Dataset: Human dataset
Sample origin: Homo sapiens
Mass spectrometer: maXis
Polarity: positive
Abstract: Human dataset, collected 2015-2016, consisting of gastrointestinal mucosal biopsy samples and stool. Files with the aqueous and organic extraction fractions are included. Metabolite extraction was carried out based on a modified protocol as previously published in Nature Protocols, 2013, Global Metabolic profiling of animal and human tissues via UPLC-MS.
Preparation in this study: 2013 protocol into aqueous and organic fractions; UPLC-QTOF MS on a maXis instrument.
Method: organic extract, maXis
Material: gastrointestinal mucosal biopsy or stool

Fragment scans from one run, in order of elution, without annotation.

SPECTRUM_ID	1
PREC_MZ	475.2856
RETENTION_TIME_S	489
Ion m/z,I
124.9948,3
147.1135,3
153.0673,3
168.9795,3
251.0401,97
252.0445,15
307.1015,100
308.1057,19
309.1049,6
363.1632,95
364.1658,18
364.2214,3
365.1684,5
419.2227,9

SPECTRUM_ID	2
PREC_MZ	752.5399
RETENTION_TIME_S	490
Ion m/z,I
105.0664,14
131.0809,16
137.1265,17
168.0653,14
184.0690,99
185.0730,17
191.1768,18
203.1785,23
307.2909,27
337.1559,16
361.2649,100
362.2695,36
392.2810,19
613.5347,18

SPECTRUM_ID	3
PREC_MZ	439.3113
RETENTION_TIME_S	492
Ion m/z,I
98.9809,15
109.0965,14
112.9970,100
124.9970,18
130.9931,10
155.0104,21
163.0022,16
169.0229,43
184.0692,36
202.9765,10
307.1322,12
341.3783,11
355.7207,12
437.1380,11

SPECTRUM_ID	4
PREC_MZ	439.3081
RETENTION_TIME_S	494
Ion m/z,I
94.9868,24
112.9974,100
139.0114,12
161.0500,7
169.0231,73
170.0269,10
170.0519,6
184.0693,16
185.0630,6
201.0229,7
266.2793,8
275.7141,7
329.1887,8
437.2850,7

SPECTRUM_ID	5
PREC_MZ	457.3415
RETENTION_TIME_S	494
Ion m/z,I
169.0180,9
171.0279,9
184.0672,12
184.1000,9
187.1929,7
191.0069,14
191.1681,8
212.9392,8
227.9443,8
277.9796,8
335.6869,7
367.0787,8
441.3654,8
457.3395,100

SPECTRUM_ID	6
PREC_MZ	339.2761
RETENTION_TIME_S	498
Ion m/z,I
91.0491,17
93.0646,15
97.0954,22
107.0808,16
109.0975,19
121.0950,39
135.1095,41
137.1267,16
149.1262,32
163.1409,20
165.1540,13
167.1335,15
247.2305,28
339.2756,100

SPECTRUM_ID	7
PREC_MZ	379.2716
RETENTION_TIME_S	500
Ion m/z,I
112.0235,36
112.9832,20
122.1017,27
130.9984,34
157.0595,21
168.9963,19
224.0453,23
233.1474,31
321.1966,22
322.2031,33
339.2079,41
340.2119,33
357.2219,23
379.2693,100

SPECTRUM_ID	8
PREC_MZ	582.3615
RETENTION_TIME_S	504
Ion m/z,I
98.9814,8
106.0438,4
123.1121,4
155.0061,20
173.0165,8
184.0698,4
186.0122,4
260.0442,4
397.3572,100
398.3604,35
399.3673,4
410.3509,23
411.3536,5
477.3224,4

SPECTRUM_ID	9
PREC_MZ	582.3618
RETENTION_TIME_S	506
Ion m/z,I
98.9807,9
106.0467,5
109.0973,2
155.0058,22
173.0161,14
260.0462,3
323.3245,2
397.3576,100
398.3602,34
399.3635,6
410.3514,14
411.3544,4
477.3190,5

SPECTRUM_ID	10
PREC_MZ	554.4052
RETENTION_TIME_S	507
Ion m/z,I
112.0242,22
130.9994,18
184.0673,12
207.1238,24
223.0438,14
244.1436,26
321.2027,26
322.2033,14
339.2112,43
339.2806,21
357.2196,19
369.3289,28
376.2639,100
376.7650,45

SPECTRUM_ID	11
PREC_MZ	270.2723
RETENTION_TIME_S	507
Ion m/z,I
95.0792,9
102.9464,8
116.1037,9
135.9637,9
140.0063,8
146.9560,10
148.1161,9
148.9703,10
150.9650,9
153.1243,10
176.9790,12
217.1523,10
265.2455,10
270.2724,100

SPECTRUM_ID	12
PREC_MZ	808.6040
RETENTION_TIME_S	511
Ion m/z,I
146.9852,26
184.0776,100
185.0817,4
603.5497,6
604.5513,3
625.5316,22
626.5341,7
627.5417,3
749.5274,16
750.5305,7
808.6031,22

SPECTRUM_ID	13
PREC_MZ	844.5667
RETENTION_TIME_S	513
Ion m/z,I
124.9985,6
184.0726,100
185.0753,7
186.0779,5
389.3103,4
655.5569,3
657.5850,6
661.4997,17
661.6097,4
662.5049,9
785.4893,15
786.4940,9
842.5110,7
844.5638,9

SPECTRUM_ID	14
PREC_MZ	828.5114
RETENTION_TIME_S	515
Ion m/z,I
146.9781,4
184.0676,100
185.0705,8
643.4324,7
645.4496,18
646.4551,7
649.4998,9
767.4202,6
769.4368,12
770.4423,5
773.4835,5
810.5050,3
826.4930,4
828.5110,14

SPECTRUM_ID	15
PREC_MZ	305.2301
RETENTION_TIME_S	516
Ion m/z,I
105.0624,76
107.0786,51
119.0778,82
121.0932,75
131.0771,50
133.0925,79
135.1078,61
147.1075,100
161.0860,47
161.1223,70
171.1061,38
185.1210,40
221.1405,39
305.2296,39

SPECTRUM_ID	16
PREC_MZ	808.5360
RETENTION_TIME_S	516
Ion m/z,I
124.9912,4
146.9728,65
184.0623,100
185.0654,6
603.4985,18
604.5032,9
625.4799,41
626.4818,18
627.4862,5
749.4643,39
750.4680,16
751.4741,5
806.5051,3
808.5348,54

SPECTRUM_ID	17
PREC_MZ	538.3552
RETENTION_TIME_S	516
Ion m/z,I
98.9759,3
155.0001,7
198.0408,2
216.0503,4
227.0772,2
366.3515,16
367.3563,4
397.3441,100
398.3475,28
399.3495,3
477.3032,2

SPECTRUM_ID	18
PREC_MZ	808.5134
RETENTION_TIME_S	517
Ion m/z,I
124.9875,2
146.9686,49
184.0573,100
185.0600,5
465.1950,2
603.4802,14
604.4834,7
625.4612,32
626.4650,14
627.4685,4
749.4427,25
750.4468,10
751.4484,3
808.5127,34

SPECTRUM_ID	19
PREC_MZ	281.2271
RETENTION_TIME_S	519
Ion m/z,I
95.0775,66
105.0612,52
107.0771,59
109.0918,68
119.0760,66
121.0921,45
133.0907,100
135.1047,41
147.1051,94
149.1222,32
151.0996,34
161.1201,61
175.1347,40
245.2090,37

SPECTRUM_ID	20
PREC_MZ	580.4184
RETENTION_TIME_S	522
Ion m/z,I
104.1035,20
124.9953,6
155.0064,6
156.1308,6
184.0681,100
185.0704,5
204.0786,3
242.0355,3
397.3584,25
397.4121,3
398.3612,4
410.3502,8
562.4098,4
580.4188,20

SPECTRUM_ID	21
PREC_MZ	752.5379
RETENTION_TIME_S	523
Ion m/z,I
95.0825,21
131.0812,21
146.9763,18
184.0693,100
185.0722,24
269.2151,18
307.2916,21
330.2698,16
361.2638,97
362.2684,39
389.2928,16
392.2804,29
578.5026,18
612.5320,18

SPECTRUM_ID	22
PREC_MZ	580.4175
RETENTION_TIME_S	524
Ion m/z,I
104.1040,32
124.9937,9
155.0040,11
181.0210,6
184.0689,100
185.0719,9
258.1017,8
283.2533,8
397.3553,50
398.3586,12
477.3192,6
504.3221,6
563.4084,6
580.4169,20

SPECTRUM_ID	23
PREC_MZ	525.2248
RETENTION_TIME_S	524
Ion m/z,I
104.1025,33
119.0788,28
135.0764,12
138.1324,12
183.0402,14
184.0672,100
189.1575,12
341.2963,64
342.3037,14
350.3658,14
391.1540,16
461.3826,11
506.3424,12
525.2259,80

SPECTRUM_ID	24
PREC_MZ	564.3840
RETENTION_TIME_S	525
Ion m/z,I
109.0954,18
125.1282,7
221.1414,8
349.3327,6
392.3759,31
393.3785,8
405.3567,11
423.3684,100
424.3725,27
425.3743,10
503.3388,8
525.2241,17
561.4648,6
562.4346,6

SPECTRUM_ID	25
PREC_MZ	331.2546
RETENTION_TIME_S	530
Ion m/z,I
95.0820,39
105.0661,70
107.0824,43
119.0810,89
121.0970,53
133.0971,78
135.1121,43
147.1127,54
149.1284,38
161.1275,88
175.1438,59
189.1586,50
203.1760,52
331.2544,100

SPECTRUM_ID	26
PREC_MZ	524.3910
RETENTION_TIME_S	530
Ion m/z,I
98.9813,15
104.1047,19
105.1097,12
127.1506,12
155.0034,15
184.0689,100
209.0763,11
283.0779,12
339.2821,19
341.2940,30
342.2951,18
350.3764,17
377.2761,12
521.4030,11

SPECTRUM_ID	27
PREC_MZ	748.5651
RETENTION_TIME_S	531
Ion m/z,I
109.0995,3
184.0678,100
185.0717,5
203.1707,4
361.2612,8
567.3854,22
568.3919,14
577.5004,6
604.5220,4
605.5333,7
606.5381,5
691.3759,11
692.3823,5
748.5742,9

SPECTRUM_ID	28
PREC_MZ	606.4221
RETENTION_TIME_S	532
Ion m/z,I
104.1003,36
104.9204,5
105.1049,9
124.9965,19
155.0314,6
166.0562,12
184.0649,100
185.0675,21
349.3343,6
423.3643,13
424.3675,11
478.3034,12
508.1833,6
606.4217,27

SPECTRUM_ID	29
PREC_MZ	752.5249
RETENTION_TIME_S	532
Ion m/z,I
146.9741,18
184.0647,100
185.0686,27
203.1735,19
361.2576,57
362.2644,26
389.2898,15
392.2767,21
567.3791,37
568.3768,16
577.4908,12
578.4941,13
691.3621,28
692.3649,13

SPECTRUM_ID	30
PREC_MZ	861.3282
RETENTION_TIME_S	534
Ion m/z,I
126.0499,4
138.0540,4
139.0547,5
184.0719,100
185.0762,10
185.1068,5
186.0743,9
204.0857,16
204.1143,4
366.1343,5
496.3334,5
603.5280,7
841.5696,3
843.5710,3

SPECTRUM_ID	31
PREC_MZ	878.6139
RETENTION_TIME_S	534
Ion m/z,I
126.0520,8
144.0674,7
184.0725,100
186.0759,11
204.0854,35
252.2653,8
264.2669,35
282.2795,7
302.1357,8
341.3020,8
506.4805,10
518.4901,19
536.4983,26
537.5034,11

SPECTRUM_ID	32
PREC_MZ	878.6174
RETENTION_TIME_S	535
Ion m/z,I
184.0728,100
184.1076,12
186.0779,13
204.0862,21
252.2663,13
264.2667,54
265.2704,26
366.1370,10
506.4882,10
518.4899,12
519.4938,14
520.5001,11
536.4996,30
860.6061,10

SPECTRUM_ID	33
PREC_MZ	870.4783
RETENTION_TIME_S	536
Ion m/z,I
126.0540,16
138.0544,13
144.0641,9
168.0647,12
184.0723,15
186.0755,28
204.0861,100
205.0897,12
264.2672,24
350.1438,9
366.1396,13
518.4912,12
519.4939,7
536.5010,15

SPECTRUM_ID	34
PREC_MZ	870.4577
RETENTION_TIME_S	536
Ion m/z,I
126.0509,17
138.0507,18
144.0609,12
168.0610,16
184.0681,16
186.0713,36
204.0811,100
205.0843,12
264.2608,34
265.2649,10
350.1356,9
366.1308,14
518.4785,16
536.4890,18

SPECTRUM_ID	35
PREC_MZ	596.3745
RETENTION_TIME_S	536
Ion m/z,I
106.0454,9
109.0984,5
144.0594,5
155.0062,20
173.0158,12
184.0665,8
187.0684,5
260.0464,9
264.2598,8
411.3719,100
412.3767,24
424.3654,15
425.3761,8
492.3375,7

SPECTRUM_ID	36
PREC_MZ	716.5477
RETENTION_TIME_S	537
Ion m/z,I
184.0675,100
252.2627,12
253.2660,9
264.2614,68
265.2618,14
272.2480,5
282.2732,14
325.2992,5
506.4804,14
518.4767,10
519.4799,8
536.4928,8
537.4930,6
615.3429,5

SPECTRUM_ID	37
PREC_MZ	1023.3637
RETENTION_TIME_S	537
Ion m/z,I
126.0503,10
138.0525,8
144.0597,10
168.0629,15
184.0683,17
186.0719,24
204.0813,100
205.0810,16
350.1357,21
366.1291,21
367.1297,10
512.1863,15
808.5535,8
809.5521,9

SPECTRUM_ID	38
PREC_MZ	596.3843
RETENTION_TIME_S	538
Ion m/z,I
98.9821,9
106.0485,5
155.0083,17
173.0180,11
184.0693,7
187.0694,8
264.2669,7
337.3397,4
411.3770,100
412.3820,25
413.3907,4
424.3735,11
425.3828,6
491.3438,5

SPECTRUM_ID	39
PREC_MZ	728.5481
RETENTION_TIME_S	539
Ion m/z,I
119.0819,9
123.1127,10
184.0708,100
185.0746,10
264.2662,13
307.2935,12
337.2690,56
338.2790,9
339.2840,94
340.2889,30
365.3087,12
390.2746,10
392.2846,17
393.2880,16

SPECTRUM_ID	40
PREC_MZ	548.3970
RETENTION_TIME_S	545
Ion m/z,I
142.0249,6
155.0065,8
184.0706,6
376.3852,100
377.3895,34
394.3972,28
395.4007,10
411.3763,9
474.3595,7
475.3624,5
506.3447,6
530.3845,9
531.3864,6
548.3977,27

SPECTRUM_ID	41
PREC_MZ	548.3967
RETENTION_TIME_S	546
Ion m/z,I
119.0835,16
155.0069,15
263.1200,12
334.1657,8
376.3858,100
377.3886,34
378.3925,8
394.3969,39
395.3993,11
411.3725,8
474.3596,13
530.3875,12
531.3920,8
548.3958,30

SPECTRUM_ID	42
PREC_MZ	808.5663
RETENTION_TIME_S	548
Ion m/z,I
146.9778,38
184.0693,100
185.0723,4
603.5212,11
604.5251,5
625.5028,22
626.5062,9
627.5127,3
629.4609,9
749.4933,20
750.4960,10
751.4970,3
753.4499,6
808.5671,31

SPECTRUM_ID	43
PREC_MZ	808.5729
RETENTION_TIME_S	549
Ion m/z,I
146.9796,41
184.0709,100
185.0743,5
603.5262,16
604.5333,5
625.5086,30
626.5111,15
627.5174,4
629.4656,8
749.4993,22
750.5029,13
751.5073,4
753.4550,5
808.5725,29

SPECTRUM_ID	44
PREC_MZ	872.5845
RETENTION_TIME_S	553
Ion m/z,I
126.0508,7
138.0527,11
142.9359,8
184.0692,100
185.0740,8
186.0720,13
204.0819,43
205.0869,11
264.2638,11
366.1340,7
556.5242,15
689.5231,19
813.5110,21
872.5801,14

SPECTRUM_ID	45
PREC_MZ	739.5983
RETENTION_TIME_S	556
Ion m/z,I
155.0840,5
184.0712,65
185.0751,16
186.0745,8
233.1438,5
267.0038,5
281.1098,5
285.8991,5
379.2450,5
381.2937,100
382.2955,28
479.3761,5
506.3470,7
735.5624,5

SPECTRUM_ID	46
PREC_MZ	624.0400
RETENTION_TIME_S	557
Ion m/z,I
393.9748,3
413.9806,2
415.9756,2
455.9927,3
475.9959,2
477.9928,6
540.0109,12
558.0209,4
622.0357,100
624.0364,2

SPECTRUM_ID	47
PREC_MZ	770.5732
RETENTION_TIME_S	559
Ion m/z,I
124.9979,6
184.0735,100
185.0756,6
204.0855,13
264.2664,4
266.2915,4
339.2863,4
556.5320,5
565.5242,5
627.5345,4
628.5359,4
629.5475,15
630.5491,8
770.5768,4

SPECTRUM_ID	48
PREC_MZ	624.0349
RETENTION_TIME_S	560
Ion m/z,I
331.9532,2
393.9708,3
413.9760,3
415.9719,2
455.9877,3
475.9940,4
477.9893,5
540.0069,12
541.0089,2
558.0178,4
622.0302,100
624.0335,3

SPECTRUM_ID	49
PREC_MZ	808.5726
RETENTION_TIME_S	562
Ion m/z,I
146.9797,100
184.0707,80
603.5267,23
604.5289,10
625.5077,58
626.5107,23
627.4493,18
627.5137,7
628.4523,6
629.4654,7
749.4988,45
750.5021,18
751.4409,15
808.5718,70

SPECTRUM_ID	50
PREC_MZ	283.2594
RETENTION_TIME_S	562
Ion m/z,I
93.0669,23
95.0831,28
97.0633,36
107.0831,84
109.0989,50
111.0777,31
111.1141,29
121.0984,69
125.0922,29
135.1146,100
139.1094,24
149.1296,87
163.1452,48
181.1547,21

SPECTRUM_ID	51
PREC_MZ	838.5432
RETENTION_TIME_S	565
Ion m/z,I
124.9971,4
184.0701,100
185.0749,4
653.4672,6
655.4789,20
655.5521,8
656.4834,12
657.4962,4
777.4537,6
779.4717,16
780.4692,11
836.5286,5
836.5992,7
838.5435,14

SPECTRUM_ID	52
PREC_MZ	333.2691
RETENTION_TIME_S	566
Ion m/z,I
91.0504,25
95.0828,28
105.0658,29
107.0821,53
119.0830,25
121.0969,100
133.0977,51
135.1122,71
157.0959,32
161.1270,30
171.1112,27
235.1592,27
249.1750,26
333.2690,34

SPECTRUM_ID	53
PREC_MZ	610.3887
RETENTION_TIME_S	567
Ion m/z,I
98.9806,5
109.0981,4
155.0043,27
173.0148,22
184.0659,7
260.0484,4
351.3518,4
425.3867,100
426.3877,35
427.3901,7
438.3820,23
439.3846,6
505.3525,9
506.3547,4

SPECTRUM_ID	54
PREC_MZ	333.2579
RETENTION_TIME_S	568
Ion m/z,I
93.0616,37
105.0631,46
107.0781,67
109.0944,43
119.0746,31
121.0925,92
133.0920,39
135.1079,100
147.1078,26
149.1226,48
189.1151,24
189.1525,26
235.1535,24
333.2577,25

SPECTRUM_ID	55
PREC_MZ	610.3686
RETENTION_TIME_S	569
Ion m/z,I
140.0589,3
154.9995,19
173.0097,16
184.0600,4
186.0044,3
260.0313,5
369.3491,3
425.3708,100
426.3756,33
427.3740,7
438.3673,15
439.3701,5
505.3341,3
506.3340,3

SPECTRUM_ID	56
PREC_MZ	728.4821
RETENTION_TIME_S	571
Ion m/z,I
107.0708,12
109.0898,24
184.0522,60
247.2153,18
285.9338,12
294.2872,15
337.2359,71
338.2422,35
339.2534,100
340.2570,28
390.2380,14
392.2534,33
591.4732,12
643.2195,13

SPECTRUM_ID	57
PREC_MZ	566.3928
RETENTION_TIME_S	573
Ion m/z,I
100.9877,4
155.0022,10
216.0531,4
265.0265,4
394.3859,10
395.3884,7
425.3786,100
426.3838,26
427.3867,9
437.7821,4
478.3059,5
506.3450,4
548.3837,5
566.3963,4

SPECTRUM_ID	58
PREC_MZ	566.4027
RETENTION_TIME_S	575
Ion m/z,I
98.9814,4
109.0975,4
155.0059,9
173.0154,6
184.0657,4
198.0449,3
351.3555,3
394.3946,15
395.3986,4
425.3870,100
426.3889,31
427.3951,5
479.3149,2
506.3418,3

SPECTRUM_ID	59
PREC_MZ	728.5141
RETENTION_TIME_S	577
Ion m/z,I
135.1085,13
149.1217,11
184.0626,59
263.2189,10
294.2947,22
307.2797,12
337.2537,100
338.2574,19
339.2690,88
340.2683,20
390.2534,10
392.2711,24
393.2731,10
589.5179,15

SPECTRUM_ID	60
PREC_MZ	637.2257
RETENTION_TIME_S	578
Ion m/z,I
147.0977,7
239.0166,7
336.9813,35
337.9859,7
393.0366,44
394.0407,11
469.0617,9
525.1129,38
526.1181,11
527.1220,4
581.1705,100
582.1714,40
583.1735,6
637.2252,34

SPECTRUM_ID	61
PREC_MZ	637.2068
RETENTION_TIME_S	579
Ion m/z,I
147.0932,8
239.0091,6
295.0629,3
336.9714,40
337.9744,5
393.0250,37
394.0282,6
469.0428,9
525.0978,38
526.1003,10
581.1519,100
582.1540,29
583.1570,6
637.2050,30

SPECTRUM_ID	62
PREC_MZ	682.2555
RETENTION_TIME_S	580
Ion m/z,I
336.9715,31
337.9749,13
393.0233,26
394.0262,21
525.0958,18
526.1002,32
527.1024,11
581.1510,36
582.1525,100
583.1573,52
584.1612,8
637.2056,21
638.2075,68
639.2086,34

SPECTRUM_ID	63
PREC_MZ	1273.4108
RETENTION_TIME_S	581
Ion m/z,I
525.0980,4
581.1537,34
582.1561,14
583.1603,3
637.2084,100
638.2109,36
639.2119,7

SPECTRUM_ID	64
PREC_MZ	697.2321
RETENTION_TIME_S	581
Ion m/z,I
184.0437,3
336.9720,5
393.0251,8
525.0986,11
526.1042,3
581.1542,37
582.1583,13
583.1580,3
637.2073,24
638.2091,8
639.2109,3
659.1865,100
660.1891,22
677.1926,3

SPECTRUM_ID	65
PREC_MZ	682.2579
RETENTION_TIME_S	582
Ion m/z,I
336.9698,24
337.9769,13
393.0234,20
394.0281,22
395.0302,10
525.0970,14
526.1021,27
527.1043,10
581.1540,43
582.1551,100
583.1584,41
637.2069,28
638.2122,60
639.2125,37

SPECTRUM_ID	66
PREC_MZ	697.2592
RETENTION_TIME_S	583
Ion m/z,I
184.0515,6
336.9863,4
393.0427,6
525.1199,7
526.1274,2
581.1768,21
582.1824,7
583.1865,2
637.2346,16
638.2328,5
659.2125,100
660.2144,24
677.2253,3

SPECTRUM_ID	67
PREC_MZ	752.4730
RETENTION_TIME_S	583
Ion m/z,I
107.0741,6
114.0781,5
115.0767,5
118.0733,6
146.9644,6
184.0526,100
185.0572,19
307.2626,8
361.2342,39
362.2370,11
389.2642,6
392.2442,20
577.4589,6
581.1710,7

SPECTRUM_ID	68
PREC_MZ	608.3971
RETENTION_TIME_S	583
Ion m/z,I
104.0954,37
124.9835,5
154.9917,5
166.0395,3
177.1455,3
184.0520,100
185.0557,12
222.0939,4
258.0776,7
425.3488,19
590.3806,8
591.3861,7
592.3897,5
608.3964,31

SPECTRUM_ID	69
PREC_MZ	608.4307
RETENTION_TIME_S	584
Ion m/z,I
104.1014,33
124.9921,9
184.0631,100
185.0656,5
212.0217,3
255.0713,3
258.0913,8
340.2789,3
425.3746,22
426.3739,4
438.3667,4
590.4277,7
591.4338,3
608.4313,32

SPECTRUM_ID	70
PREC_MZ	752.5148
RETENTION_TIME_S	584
Ion m/z,I
146.9762,8
184.0628,100
185.0664,15
203.1676,7
294.3013,6
307.2770,9
361.2527,44
362.2610,11
389.2812,9
392.2698,7
577.4844,6
613.5244,6
697.4426,7
749.5500,7

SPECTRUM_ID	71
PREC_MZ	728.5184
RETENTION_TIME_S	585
Ion m/z,I
93.0642,10
124.9939,18
135.1100,9
184.0637,44
263.2182,9
306.2592,10
307.2814,17
337.2548,100
338.2579,13
339.2692,97
340.2731,15
392.2682,27
393.2765,10
587.5073,13

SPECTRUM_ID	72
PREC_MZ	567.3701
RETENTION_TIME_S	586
Ion m/z,I
97.1002,4
115.0829,4
171.0315,5
177.0457,8
209.0712,5
227.0818,45
228.0857,7
239.2305,4
283.1644,4
341.2973,7
425.3842,10
426.3916,10
440.7560,4
567.3737,100

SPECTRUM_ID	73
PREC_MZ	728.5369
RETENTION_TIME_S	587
Ion m/z,I
109.0981,14
135.1099,20
184.0686,57
294.3067,14
308.2903,11
337.2643,100
338.2661,24
339.2798,82
340.2830,12
390.2656,10
392.2807,34
393.2831,10
587.5296,12
588.5250,11

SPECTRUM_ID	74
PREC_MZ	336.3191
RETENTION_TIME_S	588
Ion m/z,I
93.0658,6
95.0819,11
105.0680,6
109.0970,7
111.0772,6
124.9970,18
133.0976,7
149.1286,4
156.1361,5
184.0688,100
236.2325,37
237.2340,11
264.2621,29
265.2640,5

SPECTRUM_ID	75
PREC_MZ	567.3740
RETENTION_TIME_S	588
Ion m/z,I
123.1210,11
164.0208,9
165.0907,10
184.0685,20
197.0749,9
227.0847,26
253.8276,9
279.1834,9
282.2744,12
283.1090,15
341.2915,14
405.4288,9
425.3935,18
567.3734,100

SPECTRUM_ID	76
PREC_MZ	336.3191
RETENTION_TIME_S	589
Ion m/z,I
105.0693,9
111.0791,9
121.0988,8
123.1117,7
124.9970,24
147.1145,9
184.0690,100
185.0722,9
236.2336,55
237.2363,17
256.2544,9
264.2624,21
265.2667,14
319.2862,8

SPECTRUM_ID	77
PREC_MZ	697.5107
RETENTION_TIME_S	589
Ion m/z,I
146.9791,18
313.2635,12
474.4560,22
514.4496,76
515.4531,56
516.4500,16
637.2985,11
638.3106,16
638.4379,100
639.4434,24
640.4460,16
641.0978,10
659.2728,16
697.5118,56

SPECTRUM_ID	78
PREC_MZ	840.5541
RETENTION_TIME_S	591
Ion m/z,I
105.0670,2
124.9960,3
184.0683,100
185.0722,11
653.4611,3
653.5294,3
654.4564,3
655.4656,3
655.5522,12
656.5555,5
657.5553,6
778.4481,3
838.5345,4
840.5515,4

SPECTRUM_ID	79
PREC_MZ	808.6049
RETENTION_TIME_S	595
Ion m/z,I
146.9853,57
184.0781,100
185.0822,4
465.2479,3
603.5500,15
604.5552,7
605.5573,2
625.5322,31
626.5356,11
627.5375,5
749.5284,25
750.5326,11
751.5385,4
808.6049,35

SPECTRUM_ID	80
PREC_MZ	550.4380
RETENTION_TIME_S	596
Ion m/z,I
155.0133,15
184.0782,25
247.1357,9
264.2678,10
278.2774,8
334.1670,15
378.4199,100
379.4206,37
380.4264,10
396.4317,25
397.4303,13
506.3798,12
532.4298,13
550.4343,45

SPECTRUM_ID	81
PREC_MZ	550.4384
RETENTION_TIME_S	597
Ion m/z,I
155.0111,7
183.0045,10
184.0845,10
253.2009,7
279.0146,7
378.4202,100
379.4232,34
396.4301,37
397.4359,15
476.4024,14
506.3722,7
532.4251,17
533.4294,11
550.4380,32

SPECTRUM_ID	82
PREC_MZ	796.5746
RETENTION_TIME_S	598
Ion m/z,I
125.0034,3
146.9836,7
184.0782,100
185.0817,6
613.4955,18
614.5009,6
615.5023,2
655.5828,7
656.5919,5
737.4965,12
738.4963,5
788.6218,2
794.5446,4
796.5697,16

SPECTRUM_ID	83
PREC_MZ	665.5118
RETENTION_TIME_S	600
Ion m/z,I
181.0318,34
184.0774,37
265.2716,17
301.1649,13
313.1236,14
313.2817,24
337.2806,12
353.2389,36
369.1953,32
409.2704,26
613.2820,25
622.0432,24
622.0944,14
665.5082,100

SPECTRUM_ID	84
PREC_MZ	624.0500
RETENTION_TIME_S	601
Ion m/z,I
289.9494,2
331.9619,2
393.9800,3
413.9875,2
415.9826,3
455.9983,3
476.0059,3
478.0013,6
540.0203,16
541.0196,3
558.0306,6
622.0466,100
624.0524,3

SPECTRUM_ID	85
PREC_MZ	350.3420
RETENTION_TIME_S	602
Ion m/z,I
47.9499,12
124.9994,29
135.1134,12
139.1044,13
149.1333,14
175.1476,12
184.0738,100
185.0788,13
256.2629,21
262.2522,88
263.2566,33
264.2738,18
266.2794,13
350.3422,61

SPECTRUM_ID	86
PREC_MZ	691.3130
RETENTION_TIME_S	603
Ion m/z,I
97.0619,9
130.0484,10
144.0672,10
151.0719,15
179.1025,10
184.0731,44
185.0682,9
204.0946,9
245.2268,9
331.3446,8
525.5383,9
615.3005,9
689.4979,10
691.3148,100

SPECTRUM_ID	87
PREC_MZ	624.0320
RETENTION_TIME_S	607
Ion m/z,I
393.9703,3
455.9879,3
475.9919,3
477.9883,5
540.0047,12
558.0154,5
622.0295,100
624.0320,3

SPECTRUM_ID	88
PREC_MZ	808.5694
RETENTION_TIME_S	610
Ion m/z,I
146.9791,100
184.0700,60
465.2273,5
603.5230,23
604.5264,10
625.5056,56
626.5084,26
627.5130,7
629.4608,3
724.4383,5
749.4954,44
750.4983,23
751.5040,5
808.5682,68

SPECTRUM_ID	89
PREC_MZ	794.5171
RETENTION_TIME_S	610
Ion m/z,I
124.9977,3
146.9786,10
184.0699,100
185.0730,9
611.4539,96
612.4570,34
613.4645,18
614.4697,5
655.5562,3
735.4440,54
736.4475,26
737.4545,12
738.4625,4
794.5157,28

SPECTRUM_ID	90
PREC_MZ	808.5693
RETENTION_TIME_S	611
Ion m/z,I
146.9787,100
184.0699,60
185.0729,3
465.2291,5
603.5244,28
604.5259,13
605.5335,3
625.5051,64
626.5084,25
627.5110,8
749.4956,48
750.4991,25
751.5031,6
808.5679,77

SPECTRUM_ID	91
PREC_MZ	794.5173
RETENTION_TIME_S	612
Ion m/z,I
146.9788,12
184.0696,100
185.0720,6
186.0740,2
611.4538,97
612.4556,41
613.4623,12
614.4707,3
735.4437,60
736.4471,31
737.4533,10
780.5367,3
794.5166,35
